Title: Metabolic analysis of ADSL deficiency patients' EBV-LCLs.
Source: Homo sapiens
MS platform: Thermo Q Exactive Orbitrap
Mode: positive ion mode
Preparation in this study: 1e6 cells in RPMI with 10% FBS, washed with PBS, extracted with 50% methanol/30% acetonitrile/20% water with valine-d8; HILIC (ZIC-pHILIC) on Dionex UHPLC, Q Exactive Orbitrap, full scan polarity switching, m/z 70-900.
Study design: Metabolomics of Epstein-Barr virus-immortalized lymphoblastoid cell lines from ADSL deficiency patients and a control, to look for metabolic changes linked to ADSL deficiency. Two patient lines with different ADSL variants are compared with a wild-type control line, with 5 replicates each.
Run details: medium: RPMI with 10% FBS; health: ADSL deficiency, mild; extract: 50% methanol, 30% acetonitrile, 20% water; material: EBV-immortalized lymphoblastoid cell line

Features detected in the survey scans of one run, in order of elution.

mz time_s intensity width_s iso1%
105.042 462 3.4e5 48 -
98.984 462 2.6e5 10 -
122.096 462 2.4e5 9 -
161.092 462 1.9e5 25 -
174.112 462 1.3e5 17 -
102.068 462 1.2e5 19 -
215.125 463 3.1e5 6 -
152.071 463 1.5e5 25 -
144.066 463 1.3e5 14 -
210.170 463 1.3e5 38 -
191.081 463 1.1e5 6 -
168.065 463 1.0e5 14 -
395.356 463 8.5e4 19 -
204.087 464 2.8e5 39 -
101.060 464 1.6e5 10 -
512.415 464 1.3e5 42 -
306.181 464 1.1e5 6 -
167.094 464 1.0e5 5 -
261.160 464 9.6e4 11 -
425.366 464 8.3e4 18 -
211.144 466 1.5e5 25 -
228.269 466 1.3e5 10 -
272.150 467 1.9e5 113 -
146.165 467 1.6e5 17 -
212.084 467 1.4e5 23 -
200.128 467 1.3e5 15 -
141.066 467 1.2e5 102 -
148.124 467 9.8e4 19 -
74.096 468 3.6e5 154 -
146.112 468 3.4e5 22 -
146.123 468 2.5e5 24 -
147.115 468 1.8e5 15 -
139.050 468 1.7e5 18 -
146.100 468 1.3e5 15 -
171.104 468 8.4e4 8 -
146.124 470 2.5e5 22 -
142.123 470 1.1e5 19 -
122.096 471 2.5e5 15 -
296.052 471 1.2e5 15 -
181.122 471 7.9e4 8 -
122.078 472 9.5e4 15 -
145.134 472 8.9e4 10 -
153.066 473 8.9e4 23 -
126.091 473 8.8e4 5 -
256.165 475 2.2e5 113 -
191.128 475 1.3e5 30 -
140.071 475 9.9e4 16 -
158.173 475 9.3e4 18 -
194.129 475 8.2e4 29 -
223.096 475 8.1e4 9 -
181.097 476 8.2e4 18 -
171.120 476 8.1e4 16 -
780.633 477 1.1e5 14 -
295.166 478 1.4e5 116 -
146.100 478 1.1e5 9 -
128.107 478 1.0e5 40 -
338.161 478 8.3e4 66 -
405.200 481 4.1e5 114 -
202.107 481 1.5e5 98 -
102.128 482 4.9e5 39 -
188.035 482 3.6e5 18 -
198.112 482 1.8e5 56 -
210.017 482 1.4e5 16 -
203.139 482 1.3e5 24 -
242.139 482 8.0e4 20 -
185.092 483 1.8e5 83 -
109.076 483 1.2e5 108 -
180.102 483 1.1e5 98 -
102.068 485 1.1e5 38 -
250.010 485 8.7e4 15 -
149.027 486 2.1e5 19 -
247.079 487 2.6e5 19 -
174.992 489 9.3e4 30 -
188.027 489 9.1e4 34 -
288.253 489 8.1e4 108 -
98.984 490 3.0e5 13 -
273.167 490 2.7e5 21 -
122.096 490 2.0e5 9 -
364.342 490 1.4e5 108 -
229.141 490 1.0e5 19 -
200.201 490 8.8e4 57 -
268.154 490 8.1e4 18 -
205.068 491 8.0e5 30 -
241.155 491 6.7e5 182 -
156.102 491 2.5e5 32 -
406.203 491 1.4e5 23 -
254.139 491 1.3e5 16 -
483.409 491 9.1e4 23 -
140.071 491 8.9e4 18 -
169.134 491 8.7e4 69 -
243.134 491 8.3e4 10 -
365.207 491 8.3e4 39 -
186.124 492 1.6e5 90 -
144.066 492 1.0e5 93 -
171.105 492 9.3e4 39 -
269.111 492 8.9e4 21 -
247.129 494 1.6e5 30 -
101.060 494 1.3e5 19 -
333.189 494 8.8e4 48 -
107.060 494 8.3e4 53 -
139.050 496 1.9e5 24 -
167.082 496 1.7e5 47 -
320.243 496 1.1e5 21 -
201.087 496 8.4e4 25 -
273.134 496 7.8e4 48 -
247.058 497 4.8e5 19 -
172.120 497 1.2e5 13 -
269.040 497 9.1e4 15 -
204.123 499 3.5e5 5 -
786.163 500 9.6e4 18 -
171.120 500 8.5e4 18 -
98.984 501 3.3e5 14 -
140.011 501 2.8e5 118 -
197.089 501 1.7e5 21 -
212.063 501 1.2e5 33 -
336.311 501 9.5e4 77 -
343.234 502 1.5e5 25 -
296.150 502 9.2e4 28 -
401.247 502 8.7e4 57 -
181.122 502 7.9e4 29 -
286.201 504 1.1e5 44 -
113.071 504 1.0e5 68 -
344.035 505 2.4e5 116 -
86.096 506 2.3e5 5 -
112.076 506 1.3e5 56 -
153.066 507 7.9e4 57 -
337.177 509 9.6e4 64 -
439.382 509 9.3e4 8 -
360.047 509 9.2e4 48 -
117.066 510 5.7e5 21 -
212.128 510 1.6e5 21 -
112.087 511 3.4e5 150 -
232.127 511 1.1e5 88 -
158.118 511 7.9e4 75 -
226.068 514 1.3e5 44 -
270.181 516 1.7e5 85 -
202.069 516 1.7e5 21 -
332.005 516 1.5e5 115 -
344.091 516 1.5e5 18 -
248.150 516 8.0e4 37 -
127.087 518 2.4e5 149 -
206.114 518 2.2e5 15 -
159.076 518 2.0e5 23 -
335.157 518 1.5e5 81 -
288.225 518 1.3e5 108 -
256.059 518 1.3e5 78 -
358.050 518 1.1e5 29 -
202.922 518 1.0e5 54 -
154.044 518 8.9e4 69 -
87.092 518 8.4e4 47 -
98.984 519 2.9e5 15 -
90.055 519 2.6e5 19 -
346.032 519 2.2e5 115 -
276.196 519 2.0e5 118 -
186.076 519 1.9e5 122 -
133.061 519 1.6e5 23 -
111.044 519 1.3e5 77 -
162.076 519 1.2e5 39 -
125.084 519 1.2e5 38 -
275.258 519 1.0e5 63 -
158.096 519 9.0e4 9 -
333.189 519 8.4e4 13 -
259.092 520 2.0e5 16 -
139.050 520 1.9e5 11 -
251.123 520 1.8e5 14 -
229.141 520 8.7e4 19 -
224.186 520 8.0e4 72 -
234.918 523 3.0e5 93 -
164.930 523 9.9e4 30 -
140.070 523 8.5e4 10 -
212.081 524 1.1e5 47 -
182.118 524 8.3e4 57 -
546.487 524 8.1e4 15 -
228.123 525 1.5e5 102 -
167.107 525 1.0e5 32 -
171.120 525 9.9e4 21 -
187.999 525 8.7e4 62 -
318.900 525 8.0e4 39 -
168.946 526 3.4e5 88 -
240.108 526 2.1e5 15 -
144.928 526 1.7e5 93 -
263.074 526 1.4e5 26 -
222.170 526 1.3e5 87 -
105.954 526 9.6e4 111 -
181.122 526 8.8e4 32 -
416.212 526 8.6e4 52 -
98.984 528 2.9e5 10 -
156.138 528 1.5e5 37 -
172.097 529 2.3e5 135 -
245.063 529 9.8e4 13 -
197.117 529 8.6e4 78 -
210.113 529 8.5e4 24 -
208.119 529 7.8e4 20 -
142.086 530 1.9e5 120 -
290.161 530 1.5e5 92 -
274.910 530 1.4e5 59 -
186.222 530 8.4e4 15 -
130.086 531 8.3e5 18 8
309.204 531 1.0e5 61 -
102.068 531 1.0e5 43 -
159.157 531 9.1e4 18 -
223.169 531 8.0e4 33 -
139.050 533 1.7e5 16 -
250.988 534 1.3e5 78 -
186.113 534 1.2e5 101 -
218.102 534 9.9e4 47 -
158.154 535 7.5e5 37 -
111.067 535 3.6e5 128 -
98.984 535 3.2e5 33 -
146.081 535 2.7e5 63 -
180.159 535 1.3e5 43 -
103.087 535 1.2e5 58 -
332.999 536 1.7e5 95 -
142.117 536 9.5e4 67 -
179.128 536 9.5e4 50 -
232.118 536 9.4e4 70 -
155.118 536 8.4e4 43 -
212.064 538 1.7e5 31 -
269.994 538 1.6e5 10 -
256.175 538 1.2e5 106 -
228.084 538 1.2e5 47 -
171.105 538 1.1e5 67 -
212.123 538 9.2e4 6 -
140.071 538 9.0e4 15 -
243.134 538 8.8e4 29 -
375.117 539 1.3e5 11 -
168.077 539 1.1e5 15 -
204.022 539 1.0e5 8 -
164.029 540 4.7e5 13 -
233.915 540 4.7e5 131 -
158.081 540 2.2e5 132 -
305.069 540 1.2e5 8 -
264.159 540 1.0e5 19 -
218.110 540 9.7e4 66 -
117.091 540 8.9e4 30 -
131.118 540 8.3e4 35 -
334.172 540 8.3e4 11 -
385.129 542 6.4e5 15 16
161.092 542 2.0e5 26 -
146.092 542 9.6e4 79 -
112.039 542 9.6e4 23 -
244.079 542 8.0e4 50 -
400.244 543 3.6e5 121 -
339.621 543 2.1e5 13 38
311.026 543 2.1e5 9 -
383.217 543 1.7e5 113 -
596.216 543 1.0e5 16 -
342.202 543 9.7e4 69 -
174.076 543 9.0e4 78 -
275.950 543 8.9e4 10 -
115.075 543 8.8e4 16 -
275.103 544 4.1e5 44 14
212.106 544 3.5e5 67 -
258.110 544 2.9e5 18 -
274.092 544 1.2e5 19 -
251.175 544 9.4e4 63 -
199.181 544 8.2e4 27 -
216.066 545 8.2e5 49 -
74.060 545 4.8e5 19 -
261.121 545 3.6e5 110 -
145.097 545 2.6e5 121 -
193.095 545 2.2e5 72 -
310.113 545 1.5e5 15 -
203.103 545 1.3e5 40 -
427.154 545 1.2e5 19 -
184.097 545 1.2e5 83 -
225.123 545 1.2e5 31 -
216.123 545 1.1e5 103 -
401.195 545 1.0e5 20 -
298.097 545 9.6e4 87 -
237.911 545 9.5e4 39 -
163.054 545 9.1e4 23 -
98.060 545 8.6e4 47 -
292.103 545 8.0e4 9 -
235.080 547 8.8e5 44 -
316.982 547 3.4e5 9 -
211.012 547 2.6e5 30 -
212.127 547 2.3e5 15 -
212.081 547 1.9e5 20 -
212.179 547 1.1e5 19 -
268.154 547 8.3e4 57 -
245.080 548 1.4e5 11 -
528.070 548 1.2e5 6 -
402.128 548 1.1e5 13 -
463.979 548 1.1e5 8 -
100.039 548 9.9e4 10 -
506.088 549 1.5e5 14 -
213.123 549 1.5e5 101 -
233.063 549 1.5e5 21 -
229.118 549 1.4e5 87 -
171.120 549 1.1e5 26 -
173.081 549 1.1e5 10 -
432.068 549 1.0e5 107 -
236.113 549 9.8e4 79 -
212.008 549 8.6e4 14 -
315.158 550 8.7e5 36 -
127.050 550 2.4e5 105 -
112.051 550 1.4e5 101 -
215.103 550 1.1e5 54 -
227.139 550 8.9e4 16 -
212.106 552 3.9e5 26 -
420.015 552 3.5e5 20 -
212.112 552 1.8e5 19 -
670.044 552 1.6e5 14 -
430.071 552 1.3e5 15 -
817.038 552 1.1e5 14 -
567.011 552 9.9e4 10 -
221.138 552 8.7e4 58 -
108.011 553 3.9e5 14 -
545.029 553 1.8e5 15 -
126.016 553 1.5e5 16 -
609.120 553 1.3e5 9 -
212.077 553 1.2e5 23 -
246.022 553 1.2e5 15 -
780.633 553 1.1e5 13 -
400.029 553 1.0e5 11 -
140.070 553 8.1e4 9 -
214.099 554 4.7e5 63 -
484.106 554 4.6e5 16 -
212.084 554 3.9e5 69 -
376.051 554 2.8e5 11 -
382.200 554 2.1e5 21 -
423.183 554 2.1e5 34 -
148.060 554 1.7e5 12 -
537.165 554 1.0e5 9 -
306.181 554 9.6e4 34 -
206.102 554 8.8e4 88 -
359.092 555 3.0e5 15 -
795.057 555 2.0e5 10 -
127.019 555 1.7e5 12 -
247.129 555 1.7e5 31 -
501.065 555 1.5e5 11 -
191.128 555 8.7e4 16 -
398.033 557 6.4e5 17 -
523.048 557 3.6e5 14 -
189.030 557 3.5e5 18 -
773.077 557 2.9e5 10 -
570.179 557 2.3e5 17 -
648.062 557 2.1e5 10 -
273.018 557 2.0e5 15 -
692.025 557 1.2e5 14 -
212.011 557 1.2e5 22 -
316.162 557 1.2e5 20 -
200.128 557 1.2e5 31 -
150.000 557 1.1e5 16 -
183.102 557 1.1e5 28 -
328.160 557 9.9e4 28 -
626.079 557 9.2e4 9 -
133.069 558 5.9e5 5 -
127.021 558 3.9e5 15 -
132.075 558 1.8e5 7 -
125.983 558 1.2e5 6 -
372.186 558 1.1e5 16 -
358.164 558 8.7e4 9 -
187.999 558 8.6e4 17 -
212.086 559 4.0e5 60 -
195.088 559 3.6e5 54 -
149.023 559 3.3e5 154 -
191.111 559 3.2e5 105 -
126.018 559 2.8e5 11 -
215.094 559 2.3e5 67 -
170.081 559 1.6e5 105 -
155.081 559 1.3e5 7 -
140.070 559 1.2e5 11 -
421.599 559 1.2e5 12 -
168.069 559 1.1e5 17 -
126.061 559 1.1e5 6 -
231.134 559 1.1e5 63 -
197.117 559 1.0e5 19 -
236.081 559 1.0e5 33 -
485.108 559 9.2e4 10 -
188.092 560 1.9e5 105 -
184.073 560 1.7e5 19 -
147.984 560 1.6e5 110 -
196.064 560 1.3e5 9 -
212.181 560 1.1e5 14 -
154.086 560 1.1e5 89 -
126.037 560 1.1e5 9 -
217.118 560 1.1e5 15 -
130.050 560 9.1e4 10 -
150.112 560 8.5e4 14 -
137.079 560 8.5e4 15 -
295.000 562 3.6e5 23 -
90.055 562 3.0e5 5 -
245.150 562 1.7e5 91 -
205.118 562 1.4e5 20 -
166.086 562 1.2e5 20 -
405.188 562 8.8e4 12 -
381.074 563 2.9e5 17 -
441.997 563 1.9e5 10 -
167.082 563 1.6e5 59 -
270.148 563 1.5e5 36 -
356.975 563 1.1e5 5 -
130.123 563 1.1e5 26 -
212.122 563 9.7e4 7 -
528.070 563 9.2e4 6 -
224.186 563 8.8e4 9 -
133.063 564 3.3e5 5 -
209.978 564 2.9e5 14 -
463.979 564 1.5e5 10 -
